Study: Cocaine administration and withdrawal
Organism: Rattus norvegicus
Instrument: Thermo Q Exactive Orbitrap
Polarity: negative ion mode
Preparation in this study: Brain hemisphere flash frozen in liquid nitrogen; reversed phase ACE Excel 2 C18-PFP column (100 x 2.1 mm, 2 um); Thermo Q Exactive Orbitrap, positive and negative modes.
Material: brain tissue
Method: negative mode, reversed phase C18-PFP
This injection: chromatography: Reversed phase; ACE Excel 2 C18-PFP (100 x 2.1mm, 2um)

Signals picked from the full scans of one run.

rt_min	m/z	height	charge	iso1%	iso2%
4.65	631.3	1.1e4	1	42	22
4.65	504.8	9.0e3	-	-	-
4.65	236.1	6.4e3	-	-	-
4.65	338.3	6.3e3	-	-	-
4.66	496.3	6.4e3	-	-	-
4.66	861.0	6.3e3	-	-	-
4.66	421.2	6.1e3	-	-	-
4.66	475.3	5.7e3	-	-	-
4.67	416.9	3.0e4	1	22	-
4.67	299.2	1.6e4	1	29	-
4.67	626.8	1.0e4	-	-	-
4.67	375.1	8.5e3	-	-	-
4.67	604.5	6.4e3	1	62	-
4.67	809.1	6.0e3	-	-	-
4.67	771.2	5.9e3	-	-	-
4.67	439.2	2.4e4	-	-	-
4.67	522.8	1.3e4	-	-	-
4.67	772.2	7.7e3	-	-	-
4.67	668.4	6.8e3	1	42	-
4.67	690.4	6.5e3	-	-	-
4.68	388.3	7.2e3	-	-	-
4.68	817.8	5.8e3	-	-	-
4.69	593.3	6.9e3	1	42	-
4.69	414.3	6.5e3	-	-	-
4.69	416.5	6.3e3	-	-	-
4.69	753.4	5.6e3	-	-	-
4.70	279.2	1.3e4	-	-	-
4.70	250.8	1.2e4	-	-	-
4.70	974.8	1.0e4	1	62	-
4.70	472.5	5.7e3	-	-	-
4.71	364.3	2.8e4	1	24	-
4.71	253.2	9.4e3	-	-	-
4.71	448.1	6.9e3	-	-	-
4.71	986.1	6.9e3	-	-	-
4.72	167.0	1.4e4	-	-	-
4.72	441.0	1.1e4	-	-	-
4.73	339.3	1.7e4	-	-	-
4.73	271.1	1.4e4	-	-	-
4.73	315.2	1.1e4	-	-	-
4.73	998.7	8.7e3	1	36	-
4.73	939.4	5.7e3	1	66	-
4.73	399.2	1.2e4	-	-	-
4.73	188.2	8.1e3	-	-	-
4.73	487.6	6.8e3	-	-	-
4.73	506.2	6.3e3	-	-	-
4.73	395.2	6.0e3	-	-	-
4.74	440.4	8.4e3	-	-	-
4.74	505.2	6.4e3	-	-	-
4.74	400.4	5.7e3	-	-	-
4.75	301.1	1.2e4	-	-	-
4.75	206.9	6.0e3	-	-	-
4.76	966.2	5.8e3	-	-	-
4.77	356.7	1.3e4	-	-	-
4.77	342.2	1.0e4	-	-	-
4.77	962.2	5.8e3	-	-	-
4.78	320.2	2.6e4	1	26	7
4.78	303.2	2.3e4	1	22	-
4.78	425.2	1.9e4	1	34	-
4.78	356.2	1.5e4	-	-	-
4.78	193.2	5.9e3	-	-	-
4.79	281.2	8.0e3	-	-	-
4.80	272.9	7.4e3	-	-	-
4.80	359.3	3.0e4	1	24	-
4.80	227.2	1.8e4	-	-	-
4.80	502.3	8.6e3	-	-	-
4.80	440.1	7.7e3	-	-	-
4.80	466.0	7.2e3	-	-	-
4.81	374.3	3.7e4	1	29	-
4.81	348.1	1.1e4	-	-	-
4.81	350.1	7.3e3	-	-	-
4.81	463.9	7.0e3	-	-	-
4.81	228.3	5.5e3	-	-	-
4.82	428.3	2.1e4	1	35	-
4.82	527.3	1.0e4	1	42	-
4.82	511.9	1.0e4	-	-	-
4.82	209.1	7.9e3	-	-	-
4.82	395.2	7.0e3	-	-	-
4.82	506.9	6.7e3	-	-	-
4.82	679.1	6.1e3	-	-	-
4.82	611.4	5.7e3	-	-	-
4.83	534.1	1.4e4	1	35	-
4.83	317.2	1.3e4	-	-	-
4.83	405.4	1.2e4	-	-	-
4.83	402.2	1.1e4	-	-	-
4.83	477.3	9.8e3	1	40	-
4.83	369.3	8.4e3	-	-	-
4.83	318.4	6.2e3	-	-	-
4.84	379.3	2.0e4	-	-	-
4.84	327.3	1.3e4	-	-	-
4.84	858.9	6.3e3	1	67	-
4.84	386.3	5.8e3	-	-	-
4.84	345.5	3.5e4	1	18	6
4.84	344.5	2.8e4	-	-	-
4.84	343.5	1.8e4	-	-	-
4.84	342.5	1.2e4	-	-	-
4.84	861.6	1.0e4	-	-	-
4.85	367.4	8.0e3	-	-	-
4.85	338.3	6.5e3	-	-	-
4.85	339.4	6.1e3	-	-	-
4.86	213.2	3.0e4	1	15	-
4.86	857.3	2.8e4	-	-	-
4.86	877.0	6.6e3	1	68	-
4.86	441.4	6.3e3	-	-	-
4.87	999.8	3.8e4	-	-	-
4.87	335.2	2.5e4	1	34	-
4.87	693.5	1.8e4	1	51	13
4.87	337.3	1.4e4	-	-	-
4.87	563.3	1.2e4	1	54	-
4.87	270.2	1.1e4	-	-	-
4.87	585.3	9.6e3	-	-	-
4.87	325.3	7.6e3	-	-	-
4.87	453.3	7.4e3	-	-	-
4.87	925.0	5.6e3	-	-	-
4.87	524.8	5.6e3	-	-	-
4.87	915.0	1.0e4	-	-	-
4.87	239.1	9.3e3	-	-	-
4.87	419.1	8.4e3	-	-	-
4.88	287.2	3.0e4	-	-	-
4.88	455.4	2.8e4	1	23	-
4.88	431.3	1.1e4	-	-	-
4.88	180.2	7.1e3	-	-	-
4.89	416.3	1.2e4	-	-	-
4.89	446.1	8.8e3	-	-	-
4.89	477.3	6.9e3	-	-	-
4.89	837.9	6.6e3	-	-	-
4.89	348.4	6.5e3	-	-	-
4.89	386.7	6.4e3	-	-	-
4.90	229.0	2.4e4	-	-	-
4.90	357.3	1.3e4	1	36	-
4.90	467.3	6.9e3	-	-	-
4.90	586.6	6.3e3	-	-	-
4.90	236.1	3.1e4	1	23	-
4.90	381.2	3.0e4	1	35	25
4.90	380.2	2.4e4	-	-	-
4.90	187.2	1.4e4	-	-	-
4.90	355.2	1.3e4	-	-	-
4.90	288.2	8.1e3	-	-	-
4.90	666.9	7.2e3	-	-	-
4.90	866.4	6.5e3	-	-	-
4.90	234.4	6.0e3	-	-	-
4.91	281.2	2.1e4	1	25	-
4.91	335.2	1.8e4	-	-	-
4.91	900.5	1.3e4	-	-	-
4.91	257.1	1.1e4	-	-	-
4.91	195.1	1.0e4	-	-	-
4.91	877.4	8.9e3	-	-	-
4.91	863.4	8.3e3	1	34	-
4.91	223.1	6.8e3	-	-	-
4.91	462.3	6.8e3	-	-	-
4.91	442.3	6.3e3	-	-	-
4.91	272.5	5.8e3	-	-	-
4.91	186.2	5.7e3	-	-	-
4.91	577.8	5.6e3	-	-	-
4.92	433.3	1.4e4	1	39	-
4.92	885.5	5.7e3	1	39	-
4.92	311.2	2.5e4	1	28	-
4.92	535.4	1.4e4	-	-	-
4.92	390.4	6.8e3	-	-	-
4.93	377.3	1.9e4	1	31	-
4.93	227.2	1.4e4	1	26	-
4.93	183.1	1.2e4	-	-	-
4.93	483.3	1.0e4	-	-	-
4.93	848.2	9.1e3	-	-	-
4.93	391.1	6.4e3	-	-	-
4.93	263.2	6.3e3	-	-	-
4.93	950.7	6.0e3	-	-	-
4.93	964.8	6.0e3	-	-	-
4.94	565.3	7.6e3	1	43	-
4.94	360.3	6.8e3	-	-	-
4.95	250.3	1.7e4	-	-	-
4.95	488.0	1.3e4	-	-	-
4.95	315.2	1.1e4	-	-	-
4.95	387.2	6.1e3	-	-	-
4.95	253.2	1.3e4	-	-	-
4.95	487.5	9.6e3	1	45	-
4.95	371.2	7.8e3	-	-	-
4.96	319.3	3.1e4	-	-	-
4.96	906.4	6.2e3	-	-	-
4.97	339.3	2.2e4	1	26	-
4.97	344.3	1.1e4	-	-	-
4.97	285.2	1.1e4	-	-	-
4.97	207.1	9.8e3	-	-	-
4.97	451.3	7.7e3	-	-	-
4.97	765.5	7.2e3	-	-	-
4.97	169.1	6.6e3	-	-	-
4.98	449.2	2.6e4	1	41	-
4.98	399.2	1.3e4	-	-	-
4.98	309.2	1.2e4	-	-	-
4.98	385.2	9.2e3	-	-	-
4.98	369.1	8.4e3	-	-	-
4.98	990.9	8.4e3	-	-	-
4.98	389.2	7.4e3	-	-	-
4.98	374.3	7.1e3	-	-	-
4.99	400.5	2.2e4	-	-	-
4.99	519.2	2.0e4	1	48	-
4.99	536.3	1.6e4	1	40	23
4.99	350.2	8.4e3	-	-	-
4.99	521.4	8.2e3	-	-	-
4.99	583.4	7.5e3	1	51	-
4.99	625.1	6.2e3	1	45	-
